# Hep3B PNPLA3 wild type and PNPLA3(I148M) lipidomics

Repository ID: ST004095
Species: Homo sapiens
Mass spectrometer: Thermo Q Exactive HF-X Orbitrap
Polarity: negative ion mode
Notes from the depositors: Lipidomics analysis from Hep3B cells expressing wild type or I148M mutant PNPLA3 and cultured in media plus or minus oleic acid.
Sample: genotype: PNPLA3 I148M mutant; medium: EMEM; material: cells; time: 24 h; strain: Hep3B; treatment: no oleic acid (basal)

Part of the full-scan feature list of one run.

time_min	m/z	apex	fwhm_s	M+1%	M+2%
24.83	1096.8567	8.8e4	90	-	-
24.83	1008.9004	3.9e4	30	-	-
24.83	317.9653	3.7e4	59	-	-
24.85	1142.8455	4.6e4	36	-	-
24.85	1044.8572	3.5e4	35	-	-
24.87	799.6097	1.2e5	97	-	-
24.87	1017.8370	4.6e4	37	-	-
24.91	1080.8610	3.7e4	48	-	-
24.91	636.6384	3.4e4	19	-	-
24.93	840.6218	8.3e4	40	-	-
24.93	571.4759	5.5e4	9	-	-
24.93	625.5777	3.7e4	13	-	-
24.96	762.6011	2.2e5	98	-	-
24.96	737.5803	1.3e5	155	-	-
24.96	720.5901	7.8e4	41	-	-
24.96	703.5907	5.1e4	90	-	-
24.96	764.6083	4.9e4	29	-	-
24.96	653.6086	4.4e4	7	-	-
24.96	782.6115	3.8e4	10	-	-
24.97	742.6323	6.5e4	36	-	-
24.97	629.4431	5.5e4	55	-	-
24.97	816.6072	3.8e4	35	-	-
24.99	741.5698	3.8e4	27	-	-
25.00	843.5927	2.7e5	85	71	-
25.00	245.9835	5.0e4	17	-	-
25.00	300.9199	3.9e4	13	-	-
25.02	236.9300	3.1e5	8	-	-
25.02	233.9303	2.3e5	16	-	-
25.02	204.9399	2.3e5	8	-	-
25.02	234.9292	2.0e5	6	-	-
25.02	232.9301	1.4e5	12	-	-
25.02	206.9421	9.9e4	6	-	-
25.02	203.9405	8.2e4	13	-	-
25.02	640.9117	4.1e4	49	-	-
25.04	656.8856	2.9e5	4	-	-
25.04	724.8731	1.9e5	4	-	-
25.04	230.9314	1.7e5	9	-	-
25.04	672.8597	1.6e5	5	-	-
25.04	202.9391	1.5e5	6	-	-
25.04	288.1399	1.4e5	11	-	-
25.04	792.8609	1.3e5	4	-	-
25.04	218.8776	1.2e5	15	-	-
25.04	740.8468	1.1e5	5	-	-
25.04	718.8550	8.6e4	6	-	-
25.04	371.9011	6.9e4	7	-	-
25.04	808.8348	6.8e4	4	-	-
25.04	702.8783	5.8e4	5	-	-
25.04	876.8213	5.3e4	5	-	-
25.04	786.8431	5.2e4	5	-	-
25.04	260.0358	4.4e4	19	-	-
25.04	854.8303	4.4e4	4	-	-
25.04	692.8548	4.2e4	7	-	-
25.05	400.9092	3.2e5	4	-	-
25.05	446.9056	3.0e5	6	9	-
25.05	536.8843	2.8e5	5	-	-
25.05	514.8929	2.5e5	6	7	-
25.05	430.9282	2.5e5	5	18	14
25.05	604.8718	1.9e5	5	-	-
25.05	582.8801	1.8e5	6	16	-
25.05	367.9066	1.7e5	7	-	-
25.05	498.9158	1.6e5	6	-	-
25.05	650.8678	1.3e5	6	26	-
25.05	566.9035	1.2e5	6	24	-
25.05	462.8795	9.0e4	5	-	-
25.05	634.8911	8.9e4	6	-	-
25.05	435.8941	7.6e4	7	-	-
25.05	530.8671	7.2e4	5	-	-
25.05	404.9297	6.9e4	5	-	-
25.05	303.9135	6.5e4	12	-	-
25.05	598.8543	6.4e4	5	-	-
25.05	439.8882	6.1e4	6	-	-
25.05	274.0880	5.9e4	11	-	-
25.05	552.8579	5.8e4	3	-	-
25.05	666.8425	5.4e4	5	-	-
25.05	506.9818	5.1e4	8	-	-
25.05	734.8300	4.6e4	5	-	-
25.05	229.0899	4.4e4	7	-	-
25.05	540.9042	4.4e4	8	-	-
25.05	620.8456	4.0e4	4	-	-
25.05	556.8801	4.0e4	8	-	-
25.05	464.8784	3.9e4	5	-	-
25.05	624.8681	3.9e4	11	-	-
25.05	507.8759	3.7e4	7	-	-
25.05	756.8219	3.6e4	5	-	-
25.05	266.9325	3.6e4	5	-	-
25.07	362.8755	1.2e5	7	26	-
25.07	394.8920	1.0e5	5	-	-
25.07	396.8911	8.2e4	5	-	-
25.07	328.9037	7.9e4	6	-	-
25.07	336.9417	7.3e4	5	-	-
25.07	424.9113	7.0e4	6	25	-
25.07	492.8988	7.0e4	6	-	-
25.07	326.9047	6.7e4	5	-	-
25.07	268.9541	6.7e4	5	-	-
25.07	673.4817	6.5e4	25	44	-
25.07	408.9339	5.7e4	4	-	-
25.07	560.8857	5.6e4	6	-	-
25.07	254.9168	5.4e4	5	-	-
25.07	258.9174	4.4e4	6	-	-
25.07	476.9213	4.0e4	3	-	-
25.07	488.8928	3.7e4	5	-	-
25.07	262.9119	3.7e4	5	-	-
25.07	472.9167	3.6e4	5	-	-
25.07	257.9191	3.5e4	5	-	-
25.07	696.8605	3.5e4	5	-	-
25.08	288.9366	2.5e5	11	15	15
25.08	272.9591	1.3e5	5	23	27
25.08	260.9162	1.0e5	6	-	-
25.08	356.9241	9.5e4	6	17	-
25.08	216.9806	5.7e4	12	-	-
25.08	647.4660	4.2e4	24	-	-
25.13	348.8593	3.1e5	3	-	-
25.13	220.8772	2.5e5	14	-	-
25.13	219.8783	2.0e5	16	-	-
25.13	216.8793	1.9e5	15	-	-
25.13	804.5765	1.7e5	4	50	-
25.13	224.8799	1.6e5	14	-	-
25.13	221.8785	1.4e5	15	-	-
25.13	229.9369	6.7e4	17	-	-
25.13	802.5607	4.2e4	4	-	-
25.13	246.0926	3.6e4	10	-	-
25.15	225.8970	9.0e4	5	-	-
25.15	390.8709	6.6e4	19	-	-
25.16	203.0597	2.0e5	19	10	-
25.16	372.9015	1.5e5	15	4	-
25.16	788.5454	6.3e4	16	46	-
25.16	440.8887	6.2e4	30	-	-
25.16	256.8739	5.7e4	9	-	-
25.16	508.8762	4.7e4	25	-	-
25.16	319.8893	3.7e4	10	-	-
25.18	212.8815	2.6e5	12	-	-
25.18	214.8790	6.7e4	8	-	-
25.18	217.1121	5.7e4	18	15	-
25.18	570.8467	4.9e4	22	-	-
25.18	258.8715	4.5e4	7	-	-
25.20	210.8971	4.8e4	21	-	-
25.20	235.0847	4.4e4	17	-	-
25.21	322.8867	8.6e4	16	-	-
25.21	234.7612	7.3e4	10	-	-
25.21	212.8949	4.2e4	12	-	-
25.23	232.7636	9.4e4	11	-	-
25.23	434.8719	8.2e4	15	8	-
25.23	230.7661	5.6e4	11	-	-
25.23	502.8596	5.3e4	19	14	-
25.23	256.9551	4.5e4	23	-	-
25.23	230.9556	3.8e4	23	-	-
25.23	242.4978	3.7e4	77	-	-
25.28	241.9961	2.0e5	89	-	-
25.78	348.8593	4.7e4	5	-	-
26.18	390.8706	5.3e4	4	-	-
26.18	232.9309	4.8e4	4	-	-
26.18	299.9192	4.6e4	5	-	-
